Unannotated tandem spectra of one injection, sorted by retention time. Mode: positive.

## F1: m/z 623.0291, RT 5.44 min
++++ (>50%): 623.0259	282.2747	540.0181	437.1962
+++ (15-50%): 620.4526	477.9789	579.8697	376.8840	211.2036	446.3651

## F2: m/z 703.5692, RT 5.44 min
++++ (>50%): 184.0730
+++ (15-50%): 185.0773	437.1903
++ (4-15%): 288.2946	104.1063	183.8747	69.9388	318.0417	426.7670	175.0270

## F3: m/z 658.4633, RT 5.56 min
++++ (>50%): 244.2607
+++ (15-50%): 245.2660	437.1900
++ (4-15%): 343.1784	415.2010	420.0839	244.1011	475.2324	315.9291	386.1284

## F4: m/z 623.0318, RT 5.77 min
++++ (>50%): 623.0379	540.0021
+++ (15-50%): 176.8596	153.0952	593.6313	359.2594	453.1230	197.1130	374.1188	413.7444

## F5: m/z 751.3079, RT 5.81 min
++++ (>50%): 437.1933
+++ (15-50%): 337.1013	438.1927
++ (4-15%): 439.1923	184.0705	405.8135	178.8664	135.1171	184.0979	660.9465

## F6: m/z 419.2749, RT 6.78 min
++++ (>50%): 419.2766
+++ (15-50%): 184.0706	348.2935	123.0647
++ (4-15%): 229.1266	270.9113	381.3233	164.1130	333.1664	131.0400

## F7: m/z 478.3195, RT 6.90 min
++++ (>50%): 478.3219
++ (4-15%): 175.0430	184.0718	309.1262	362.2270	120.0015	468.5398	181.1333	369.1145	454.9826

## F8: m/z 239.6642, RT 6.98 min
++++ (>50%): 218.1361	204.1219
+++ (15-50%): 140.0760	58.0591	97.0995	165.1089	181.1436	138.1255	138.9280	205.9958

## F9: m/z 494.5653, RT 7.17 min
++++ (>50%): 494.5638
+++ (15-50%): 133.0834	123.0449	125.0018
++ (4-15%): 171.1385	149.0930	304.1450	320.3325	393.2543	127.0682

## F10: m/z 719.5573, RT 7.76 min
++++ (>50%): 184.0726
+++ (15-50%): 577.5185
++ (4-15%): 185.0720	575.5031	132.1046	169.1108	419.3475	576.5288	349.2769	568.3245

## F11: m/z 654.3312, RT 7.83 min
++++ (>50%): 267.1225	323.1820
+++ (15-50%): 581.2465	264.2703	527.3024	637.2984	415.1741	124.0895	285.1324	309.2762

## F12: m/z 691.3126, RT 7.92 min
++++ (>50%): 184.0717
+++ (15-50%): 691.3177	551.4880	377.2925	377.3147	252.2081	523.8763
++ (4-15%): 381.2581	177.1269	370.7435

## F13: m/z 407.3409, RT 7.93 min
++++ (>50%): 407.3402
+++ (15-50%): 184.0744	264.2668	128.1528	149.1029	182.0831
++ (4-15%): 271.8679	204.9164	185.0710	124.0924

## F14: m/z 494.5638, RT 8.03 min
++++ (>50%): 494.5644
++ (4-15%): 325.2680
+ (<4%): 184.0726	135.1077	171.1151	193.0511	264.2685	379.2418	223.0980	368.8621

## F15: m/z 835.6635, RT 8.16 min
++++ (>50%): 184.0734
+++ (15-50%): 184.1003	185.0774	835.6660	652.7036
++ (4-15%): 133.0799	349.2292	652.6004	741.5441	578.5134

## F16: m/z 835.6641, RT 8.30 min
++++ (>50%): 184.0719
+++ (15-50%): 185.0734	361.2719
++ (4-15%): 269.2291	271.2387	835.6521	525.8519	264.2298	237.2216	833.4824

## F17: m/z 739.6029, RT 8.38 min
++++ (>50%): 381.2968
+++ (15-50%): 184.0726	382.3013
++ (4-15%): 185.0756
+ (<4%): 249.1046	423.3347	381.3486	301.2399	383.3015	603.5392

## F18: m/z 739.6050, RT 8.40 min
++++ (>50%): 381.2971
+++ (15-50%): 382.2983	184.0707
++ (4-15%): 185.0741	383.2975
+ (<4%): 135.0685	683.4681	186.0831	682.4789	355.3479

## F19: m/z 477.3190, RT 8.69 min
++++ (>50%): 171.0657	153.0531	133.1028	254.0674	135.0431	159.0848	201.1436	365.1898	171.8231	319.2519

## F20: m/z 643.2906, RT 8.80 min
++++ (>50%): 643.2930
++ (4-15%): 280.1556	283.1240	173.0787	281.1345	511.1994	413.2685	459.3515	626.4489	274.2228

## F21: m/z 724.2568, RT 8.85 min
++++ (>50%): 683.2311	184.0726
+++ (15-50%): 685.2334	684.2336	686.2303	585.5274	337.2735	185.0718
++ (4-15%): 361.2815	363.2914

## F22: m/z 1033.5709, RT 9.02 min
++++ (>50%): 413.2644
+++ (15-50%): 643.2905	414.2675
++ (4-15%): 644.2957	621.3116	622.3043	645.3000	494.5674	415.2698	184.0854

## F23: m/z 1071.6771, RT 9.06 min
++++ (>50%): 451.3715	643.2896
+++ (15-50%): 644.2908	452.3774	204.0847
++ (4-15%): 451.4305	449.3169	453.6769	520.5112	54.0843

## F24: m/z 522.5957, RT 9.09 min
++++ (>50%): 522.5906
+++ (15-50%): 254.2475	520.3950	480.5120
++ (4-15%): 520.5756	255.2450	506.5854	520.4791	403.3537	261.2618

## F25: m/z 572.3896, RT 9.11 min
++++ (>50%): 572.3909
+++ (15-50%): 248.1282	266.1381	460.2658	400.2411	570.4193	512.3677	202.1214	301.1395	311.2882

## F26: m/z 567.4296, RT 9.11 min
++++ (>50%): 425.3961
+++ (15-50%): 248.1255	426.3983	266.1344	427.4007	394.4032	515.3427
++ (4-15%): 282.2994	185.2220	220.1297

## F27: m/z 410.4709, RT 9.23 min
++++ (>50%): 410.4696
++ (4-15%): 186.2232	184.0724	111.1179	265.2725	135.0010	135.1142	296.2881	283.2081	123.1151

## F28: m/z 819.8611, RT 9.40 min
++++ (>50%): 184.0721
+++ (15-50%): 480.5142
++ (4-15%): 340.3530	481.5150	403.3477	341.3562	495.5630	125.0009	185.0776	482.5214

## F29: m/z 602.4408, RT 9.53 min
++++ (>50%): 602.4381	225.0747
+++ (15-50%): 600.4204	124.0830	490.3040	125.0809	161.0576	225.1156	192.0362	243.0878

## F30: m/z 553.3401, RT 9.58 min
++++ (>50%): 497.2774	498.2795
+++ (15-50%): 282.2700	441.2163	499.2881	550.6202	282.3192	254.2841	268.2997	292.1161

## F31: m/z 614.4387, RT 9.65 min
++++ (>50%): 614.4354
+++ (15-50%): 502.3091	165.1103
++ (4-15%): 211.0940	513.4319	221.0866	295.1405	320.3182	587.4094	259.1396

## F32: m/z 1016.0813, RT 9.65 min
++++ (>50%): 536.5743	480.5091
+++ (15-50%): 481.5142	537.5791	538.5833	482.5223
++ (4-15%): 1012.7448	878.6993	452.9070	496.5963

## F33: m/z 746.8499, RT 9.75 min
++++ (>50%): 184.0725
+++ (15-50%): 605.5471	744.8401	604.5375	746.8518
++ (4-15%): 603.5316	104.1064	119.0821	606.5546	494.5696

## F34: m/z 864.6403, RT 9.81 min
++++ (>50%): 540.5353	522.5256
+++ (15-50%): 520.5078	184.0707	725.5533	494.5617	325.1574	523.5246	541.5394	844.6034

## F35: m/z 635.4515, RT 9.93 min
++++ (>50%): 635.4479	633.4452
+++ (15-50%): 97.0803	286.3073	633.7101	523.3266	268.2961	327.3346	429.3306	291.2001

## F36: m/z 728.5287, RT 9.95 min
++++ (>50%): 297.0946	353.1601	279.0829
+++ (15-50%): 184.0728	298.0978	666.4888	237.0730	335.1552	542.4857	543.4911

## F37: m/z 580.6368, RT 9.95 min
++++ (>50%): 282.3147
+++ (15-50%): 536.5744	254.2817	256.2641	537.5735	284.2928	179.1827	255.2843	578.5709	427.4655

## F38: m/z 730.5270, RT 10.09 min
++++ (>50%): 184.0713
+++ (15-50%): 264.2679	294.1338	337.2758	532.5043	727.5438	339.2910	728.5534	590.5682	550.5109

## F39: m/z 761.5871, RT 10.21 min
++++ (>50%): 184.0722
++ (4-15%): 124.0868	125.0825	186.0747	619.6022	396.4105	482.5186	757.5441	761.5880
+ (<4%): 567.5205

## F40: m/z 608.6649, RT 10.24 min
++++ (>50%): 282.3134
+++ (15-50%): 520.5718	283.3149	97.1029	268.2962	495.2614	472.3792
++ (4-15%): 492.5488	254.2829	522.5854

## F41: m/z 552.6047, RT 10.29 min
++++ (>50%): 550.6239
+++ (15-50%): 282.3167	254.2834	268.2990	464.5111	283.3187	532.5406	533.5419	165.1613	506.5590

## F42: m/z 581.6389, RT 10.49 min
++++ (>50%): 282.3148	254.2819
+++ (15-50%): 492.5488	283.3141	256.2596	282.2795	579.3414	240.2618
++ (4-15%): 285.2945	510.5579

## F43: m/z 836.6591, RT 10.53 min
++++ (>50%): 836.6660
+++ (15-50%): 834.8872	184.0774	439.5035	165.1336	361.2823	120.9682	357.0593	518.4901	125.1332

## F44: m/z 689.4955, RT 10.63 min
++++ (>50%): 689.4965
+++ (15-50%): 619.5294	241.0683	687.6590	621.5377	196.0677	109.1034	447.2393	577.3582
++ (4-15%): 550.5168

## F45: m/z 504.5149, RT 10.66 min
++++ (>50%): 504.5167
+++ (15-50%): 502.4232	268.2651	272.1501
++ (4-15%): 117.0650	135.1149	385.3796	477.5284	256.2957	303.1459

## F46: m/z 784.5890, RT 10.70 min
++++ (>50%): 353.1555	297.0956	279.0843
+++ (15-50%): 354.1601	235.0914
++ (4-15%): 244.1314	298.0987	261.1330	336.1358	410.2226

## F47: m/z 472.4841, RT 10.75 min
++++ (>50%): 472.4810
+++ (15-50%): 273.2516	95.0846
++ (4-15%): 301.1355	165.0867	165.1123	284.2561	431.3816	242.0517	373.2045

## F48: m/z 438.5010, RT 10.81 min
++++ (>50%): 438.5014
++ (4-15%): 242.2827	285.0917	186.2200	303.1885	157.0902	250.0056	136.0843	378.1273	422.4884

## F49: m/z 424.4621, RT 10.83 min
++++ (>50%): 424.4630
+++ (15-50%): 200.2057
++ (4-15%): 256.2697
+ (<4%): 228.2390	123.1224	242.2495	257.2754	172.1711	201.2106	242.2897

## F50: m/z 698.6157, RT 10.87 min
++++ (>50%): 253.0929
+++ (15-50%): 560.5485	181.0645	254.0957	309.1593
++ (4-15%): 561.5519	310.1618	209.0988	207.0909	327.1793

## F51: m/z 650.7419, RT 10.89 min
++++ (>50%): 264.3067
+++ (15-50%): 265.3088	282.3213
++ (4-15%): 283.2141	632.7393	282.3545	647.7062	292.3383	252.3038	283.3271

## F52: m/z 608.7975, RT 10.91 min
++++ (>50%): 355.1440	284.3485	520.6918	521.6949
+++ (15-50%): 239.1460	285.3587	356.1440	608.7969	221.1276	168.9117

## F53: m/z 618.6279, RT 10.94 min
++++ (>50%): 560.6543
+++ (15-50%): 124.1206	561.6551	209.1718	259.1144	562.6852	135.0407
++ (4-15%): 351.3936	220.2226	309.3818

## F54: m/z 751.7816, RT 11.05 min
++++ (>50%): 685.6406
+++ (15-50%): 607.5733	551.4871	686.6356	687.6528
++ (4-15%): 133.1251	608.5804	94.0969	186.1377	247.2827

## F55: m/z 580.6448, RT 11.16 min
++++ (>50%): 254.2867	282.3190
+++ (15-50%): 283.3233	255.2896	492.5584	256.2711	493.5581	580.6518	494.5757	284.3253

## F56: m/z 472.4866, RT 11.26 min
++++ (>50%): 472.4876
+++ (15-50%): 470.3741
++ (4-15%): 358.3279	312.2066	245.2928	328.3127	122.0982	429.3267	123.1115	209.0779

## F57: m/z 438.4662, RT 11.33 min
++++ (>50%): 438.4684
++ (4-15%): 214.2168	270.2733	200.2002	186.1920	242.2457	312.3258	295.1515	198.2173	133.0963

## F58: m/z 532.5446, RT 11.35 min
++++ (>50%): 532.5503
+++ (15-50%): 264.2663	282.2786	399.2577	529.5718	254.2453	277.0912	513.5276	360.7233	505.5365

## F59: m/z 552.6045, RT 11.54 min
++++ (>50%): 264.2661	282.3131
+++ (15-50%): 265.2699	550.5902	552.6055	282.2783	254.2804	283.3121	464.5145	252.2671

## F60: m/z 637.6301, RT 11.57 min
++++ (>50%): 264.2675
+++ (15-50%): 282.2757	265.2689
++ (4-15%): 252.2687	254.2777	282.3064	483.5237	253.2693	510.5701	283.2605

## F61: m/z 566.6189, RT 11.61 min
++++ (>50%): 282.3137
+++ (15-50%): 268.2950	285.2906	284.2908	520.5804	283.3200	566.6151	382.4057	280.1353	410.4377

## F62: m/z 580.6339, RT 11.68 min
++++ (>50%): 254.2809	282.3134
+++ (15-50%): 492.5468	283.3131	493.5444	255.2862
++ (4-15%): 510.5522	580.6342	269.2982	525.5847

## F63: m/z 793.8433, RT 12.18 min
++++ (>50%): 508.5423
+++ (15-50%): 509.5410	522.5950	494.5584
++ (4-15%): 282.2757	510.5499	330.1321	251.1191	449.2161	651.6002

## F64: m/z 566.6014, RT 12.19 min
++++ (>50%): 282.3127
+++ (15-50%): 284.2919	264.2657	283.3147	286.3017	520.5791	285.2929	521.5844
++ (4-15%): 198.2191	240.2630

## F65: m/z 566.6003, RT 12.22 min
++++ (>50%): 282.3127	284.2923
+++ (15-50%): 285.3045	268.2984	511.5597	510.5615	521.5815	508.5526	254.2839	520.5825

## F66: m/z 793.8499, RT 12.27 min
++++ (>50%): 508.5466
+++ (15-50%): 509.5457
++ (4-15%): 509.6119	510.5514	522.5905	216.9687	287.1472	291.2306	508.6143	117.0909

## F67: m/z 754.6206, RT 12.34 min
++++ (>50%): 253.0695
+++ (15-50%): 271.0793
++ (4-15%): 617.5103	181.0500	254.0787	508.5547	111.1210	618.5212	130.1004	181.0859

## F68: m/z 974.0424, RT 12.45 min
++++ (>50%): 466.5005	508.5466
+++ (15-50%): 509.5495	467.5045	510.5598	468.5117
++ (4-15%): 509.6610	494.5746	351.2545	353.3737

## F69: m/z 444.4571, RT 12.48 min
++++ (>50%): 444.4588
+++ (15-50%): 401.3110	191.1182	420.2286	149.0356	255.1439	441.3131	109.1019	329.2108	387.3423

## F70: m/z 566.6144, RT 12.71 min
++++ (>50%): 282.3125	284.2920
+++ (15-50%): 566.6151	283.3143	520.5776	511.5502	254.2838	510.5607	269.2996	268.2923

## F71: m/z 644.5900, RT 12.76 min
++++ (>50%): 644.5926	264.2659
+++ (15-50%): 282.2768	153.1341	252.2639	297.0381	475.2311	121.0988
++ (4-15%): 193.1004	488.5175

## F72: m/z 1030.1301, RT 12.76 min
++++ (>50%): 494.5635
+++ (15-50%): 495.5681	522.5949
++ (4-15%): 523.6000	524.5974	496.5603	497.5495
+ (<4%): 342.8756	495.4087	496.6837

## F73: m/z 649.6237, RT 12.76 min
++++ (>50%): 264.2661
+++ (15-50%): 265.2712	282.3126	252.2641
++ (4-15%): 282.2745	536.5687	109.1032	227.0786	361.2654	630.6182

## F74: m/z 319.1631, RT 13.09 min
++++ (>50%): 319.1635
+++ (15-50%): 237.1069	213.1099
++ (4-15%): 264.1191	207.1096	121.0704	278.1426	214.1163	253.0822	134.0742

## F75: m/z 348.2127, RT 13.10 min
++++ (>50%): 230.1374	148.0871
+++ (15-50%): 231.1422
++ (4-15%): 124.0861	206.1371	165.1111	277.2754	205.1463	211.9985	267.8377

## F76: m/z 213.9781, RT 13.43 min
++++ (>50%): 136.9303	118.9196
+++ (15-50%): 190.9593	172.9505	111.0428	212.0991	197.9985	139.0500
++ (4-15%): 174.1000	188.9282

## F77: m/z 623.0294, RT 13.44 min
++++ (>50%): 623.0319
+++ (15-50%): 540.0054	477.9878	402.3130	569.5342	587.9442	498.9734	353.9439	390.8730	472.5148

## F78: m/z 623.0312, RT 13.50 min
++++ (>50%): 623.0308
+++ (15-50%): 540.0057	404.1210	406.8548	415.3466	512.8013	349.9648	374.9801	620.9132	621.2798

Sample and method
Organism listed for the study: Pseudomonas aeruginosa group
Acquired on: maXis
Health: cystic fibrosis
Material: sputum culture in artificial CF medium
Setting: pH 7
Project: WinCF pH Experiments
Repository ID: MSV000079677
